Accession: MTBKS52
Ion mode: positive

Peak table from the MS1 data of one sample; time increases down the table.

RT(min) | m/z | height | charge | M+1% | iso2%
10.60 | 139.991 | 3.1e1 | - | - | -
10.60 | 130.972 | 2.8e1 | - | - | -
10.60 | 115.974 | 2.2e1 | - | - | -
10.60 | 113.020 | 1.6e1 | - | - | -
10.60 | 169.976 | 1.1e1 | - | - | -
10.61 | 112.522 | 1.2e1 | - | - | -
10.61 | 366.135 | 1.2e1 | - | - | -
10.61 | 101.080 | 1.1e1 | - | - | -
10.62 | 335.242 | 4.3e1 | - | - | -
10.63 | 335.246 | 4.4e1 | - | - | -
10.64 | 261.215 | 1.9e1 | - | - | -
10.64 | 111.987 | 1.8e1 | - | - | -
10.64 | 577.224 | 1.0e1 | - | - | -
10.64 | 137.974 | 9.7e0 | - | - | -
10.65 | 731.236 | 2.8e1 | - | - | -
10.65 | 158.002 | 2.8e1 | - | - | -
10.65 | 595.244 | 1.9e1 | 1 | 26 | -
10.68 | 111.524 | 2.4e1 | - | - | -
10.68 | 154.994 | 1.3e1 | - | - | -
10.68 | 337.250 | 6.1e0 | - | - | -
10.69 | 156.970 | 1.2e1 | - | - | -
10.70 | 184.988 | 2.1e1 | - | - | -
10.70 | 159.966 | 1.4e1 | - | - | -
10.70 | 149.031 | 6.1e0 | - | - | -
10.71 | 130.014 | 2.1e1 | - | - | -
10.72 | 100.015 | 1.1e1 | - | - | -
10.73 | 141.965 | 4.4e1 | - | - | -
10.73 | 130.970 | 3.3e1 | - | - | -
10.74 | 128.955 | 3.5e1 | 1 | 9 | -
10.75 | 101.075 | 9.3e0 | - | - | -
10.76 | 171.992 | 7.1e0 | - | - | -
10.76 | 184.981 | 2.3e1 | - | - | -
10.78 | 519.298 | 5.6e1 | - | - | -
10.78 | 165.980 | 8.1e0 | - | - | -
10.79 | 143.961 | 2.2e1 | - | - | -
10.82 | 117.965 | 1.2e1 | - | - | -
10.82 | 101.516 | 6.1e0 | - | - | -
10.83 | 139.991 | 3.3e1 | - | - | -
10.85 | 143.964 | 1.9e1 | - | - | -
10.85 | 113.020 | 1.4e1 | - | - | -
10.86 | 165.986 | 9.1e0 | - | - | -
10.87 | 186.960 | 3.1e1 | - | - | -
10.87 | 140.997 | 1.8e1 | - | - | -
10.87 | 128.953 | 2.6e1 | - | - | -
10.89 | 113.970 | 5.5e1 | - | - | -
10.89 | 130.013 | 1.8e1 | - | - | -
10.89 | 137.969 | 7.1e0 | - | - | -
10.93 | 113.017 | 1.2e1 | - | - | -
10.95 | 100.513 | 2.8e1 | - | - | -
10.96 | 256.919 | 6.1e0 | - | - | -
10.97 | 139.994 | 3.2e1 | - | - | -
10.97 | 143.962 | 2.1e1 | - | - | -
10.97 | 577.254 | 1.1e1 | - | - | -
10.97 | 101.074 | 9.1e0 | - | - | -
10.98 | 112.967 | 9.1e0 | - | - | -
10.98 | 149.025 | 6.1e0 | - | - | -
10.99 | 100.016 | 1.2e1 | - | - | -
10.99 | 140.952 | 6.1e0 | - | - | -
11.00 | 278.209 | 4.0e1 | - | - | -
11.00 | 115.970 | 2.6e1 | - | - | -
11.01 | 153.982 | 8.1e0 | - | - | -
11.02 | 158.005 | 2.9e1 | - | - | -
11.03 | 145.921 | 6.2e0 | - | - | -
11.03 | 124.964 | 6.1e0 | - | - | -
11.04 | 159.969 | 1.3e1 | - | - | -
11.04 | 101.515 | 6.1e0 | - | - | -
11.04 | 140.991 | 1.3e1 | - | - | -
11.04 | 100.022 | 9.1e0 | - | - | -
11.04 | 102.131 | 6.1e0 | - | - | -
11.05 | 141.962 | 4.4e1 | - | - | -
11.05 | 143.965 | 2.2e1 | - | - | -
11.05 | 171.993 | 7.1e0 | - | - | -
11.05 | 236.920 | 6.1e0 | - | - | -
11.06 | 111.988 | 1.3e1 | - | - | -
11.06 | 101.016 | 1.0e1 | - | - | -
11.08 | 130.011 | 1.6e1 | - | - | -
11.09 | 139.990 | 3.2e1 | - | - | -
11.09 | 184.982 | 2.6e1 | - | - | -
11.09 | 140.963 | 8.9e0 | - | - | -
11.10 | 145.955 | 1.4e1 | - | - | -
11.10 | 366.345 | 9.5e0 | - | - | -
11.11 | 1010.402 | 1.1e1 | - | - | -
11.12 | 335.233 | 2.5e1 | - | - | -
11.12 | 470.202 | 1.6e1 | - | - | -
11.12 | 117.965 | 9.1e0 | - | - | -
11.13 | 1009.431 | 3.0e1 | - | - | -
11.13 | 159.970 | 9.7e0 | - | - | -
11.13 | 302.968 | 7.1e0 | - | - | -
11.14 | 559.135 | 2.4e1 | - | - | -
11.15 | 113.968 | 5.1e1 | - | - | -
11.15 | 561.143 | 2.7e1 | - | - | -
11.17 | 469.209 | 4.4e1 | - | - | -
11.18 | 281.084 | 1.2e1 | - | - | -
11.18 | 338.269 | 1.1e1 | - | - | -
11.19 | 337.260 | 3.1e1 | - | - | -
11.20 | 291.186 | 1.0e1 | - | - | -
11.20 | 182.977 | 1.6e1 | - | - | -
11.20 | 101.073 | 1.3e1 | - | - | -
11.21 | 115.972 | 2.4e1 | - | - | -
11.22 | 112.523 | 1.8e1 | - | - | -
11.23 | 113.969 | 4.5e1 | 1 | 14 | -
11.23 | 452.207 | 2.7e1 | - | - | -
11.23 | 112.518 | 1.4e1 | - | - | -
11.24 | 542.277 | 2.8e1 | - | - | -
11.24 | 111.979 | 1.4e1 | - | - | -
11.24 | 480.271 | 1.3e1 | - | - | -
11.26 | 452.221 | 3.6e1 | - | - | -
11.28 | 366.366 | 1.5e1 | - | - | -
11.28 | 137.967 | 7.1e0 | - | - | -
11.29 | 637.156 | 1.8e1 | 1 | 33 | -
11.30 | 632.145 | 2.4e1 | - | - | -
11.30 | 619.208 | 1.4e1 | - | - | -
11.30 | 153.987 | 1.0e1 | - | - | -
11.31 | 184.982 | 2.6e1 | - | - | -
11.31 | 154.994 | 1.6e1 | - | - | -
11.31 | 636.187 | 1.0e1 | - | - | -
11.32 | 580.239 | 3.7e1 | - | - | -
11.32 | 633.147 | 3.4e1 | - | - | -
11.33 | 100.515 | 3.1e1 | - | - | -
11.33 | 355.257 | 9.1e0 | - | - | -
11.33 | 617.206 | 6.1e0 | - | - | -
11.34 | 537.268 | 5.9e1 | - | - | -
11.35 | 497.275 | 3.4e1 | - | - | -
11.35 | 184.987 | 3.0e1 | - | - | -
11.35 | 158.005 | 2.7e1 | - | - | -
11.35 | 112.522 | 1.8e1 | - | - | -
11.35 | 279.213 | 1.0e1 | - | - | -
11.36 | 158.002 | 2.7e1 | - | - | -
11.36 | 638.153 | 7.5e0 | - | - | -
11.36 | 757.349 | 6.1e0 | - | - | -
11.37 | 143.963 | 3.0e1 | - | - | -
11.37 | 111.523 | 2.3e1 | - | - | -
11.38 | 101.015 | 9.1e0 | - | - | -
11.39 | 139.993 | 3.4e1 | - | - | -
11.39 | 538.270 | 2.1e1 | - | - | -
11.40 | 223.987 | 1.2e1 | - | - | -
11.40 | 100.016 | 8.1e0 | - | - | -
11.40 | 166.988 | 6.1e0 | - | - | -
11.41 | 775.362 | 1.4e1 | - | - | -
11.41 | 145.960 | 1.0e1 | - | - | -
11.42 | 523.249 | 3.1e1 | - | - | -
11.42 | 532.309 | 1.0e1 | - | - | -
11.42 | 110.524 | 6.1e0 | - | - | -
11.43 | 410.182 | 7.1e0 | - | - | -
11.44 | 130.970 | 2.2e1 | - | - | -
11.44 | 115.967 | 2.1e1 | - | - | -
11.45 | 527.206 | 4.5e1 | - | - | -
11.46 | 112.969 | 8.1e0 | - | - | -
11.46 | 501.233 | 7.8e0 | - | - | -
11.46 | 114.974 | 7.1e0 | - | - | -
11.47 | 982.432 | 1.0e1 | - | - | -
11.47 | 315.175 | 9.1e0 | - | - | -
11.47 | 460.257 | 8.1e0 | - | - | -
11.48 | 529.218 | 3.4e1 | - | - | -
11.48 | 334.234 | 2.3e1 | - | - | -
11.48 | 141.964 | 4.4e1 | - | - | -
11.48 | 140.996 | 1.5e1 | - | - | -
11.48 | 281.083 | 6.3e0 | - | - | -
11.49 | 259.201 | 2.4e1 | - | - | -
11.49 | 229.039 | 1.8e1 | - | - | -
11.49 | 101.076 | 1.2e1 | - | - | -
11.49 | 169.979 | 7.1e0 | - | - | -
11.50 | 559.143 | 2.3e1 | - | - | -
11.50 | 112.523 | 1.5e1 | - | - | -
11.51 | 139.992 | 3.4e1 | - | - | -
11.51 | 452.219 | 2.3e1 | - | - | -
11.52 | 561.143 | 2.9e1 | - | - | -
11.52 | 158.001 | 2.4e1 | - | - | -
11.52 | 984.477 | 9.1e0 | - | - | -
11.53 | 529.222 | 5.2e1 | - | - | -
11.53 | 528.212 | 1.3e1 | - | - | -
11.54 | 113.019 | 1.8e1 | - | - | -
11.55 | 182.967 | 2.0e1 | - | - | -
11.55 | 600.140 | 8.1e0 | - | - | -
11.56 | 113.971 | 4.0e1 | - | - | -
11.56 | 309.198 | 1.4e1 | - | - | -
11.56 | 101.510 | 7.1e0 | - | - | -
11.56 | 102.017 | 7.1e0 | - | - | -
11.57 | 145.949 | 1.3e1 | - | - | -
11.57 | 243.870 | 1.2e1 | - | - | -
11.57 | 601.226 | 7.1e0 | - | - | -
11.59 | 158.964 | 5.4e1 | - | - | -
11.59 | 532.308 | 4.2e1 | - | - | -
11.59 | 288.619 | 9.1e0 | - | - | -
11.59 | 287.615 | 8.1e0 | - | - | -
11.59 | 579.242 | 4.2e1 | - | - | -
11.59 | 309.023 | 8.1e0 | - | - | -
11.60 | 112.520 | 1.4e1 | - | - | -
11.60 | 130.008 | 1.3e1 | - | - | -
11.60 | 515.290 | 8.2e0 | - | - | -
11.62 | 141.002 | 1.5e1 | - | - | -
11.62 | 113.023 | 1.4e1 | - | - | -
11.63 | 100.016 | 9.5e0 | - | - | -
11.64 | 140.993 | 1.9e1 | - | - | -
11.64 | 580.250 | 1.4e1 | - | - | -
11.65 | 579.255 | 3.5e1 | - | - | -
11.66 | 184.984 | 3.2e1 | - | - | -
11.67 | 139.993 | 3.9e1 | - | - | -
11.68 | 130.968 | 2.5e1 | - | - | -
11.69 | 141.961 | 3.8e1 | - | - | -
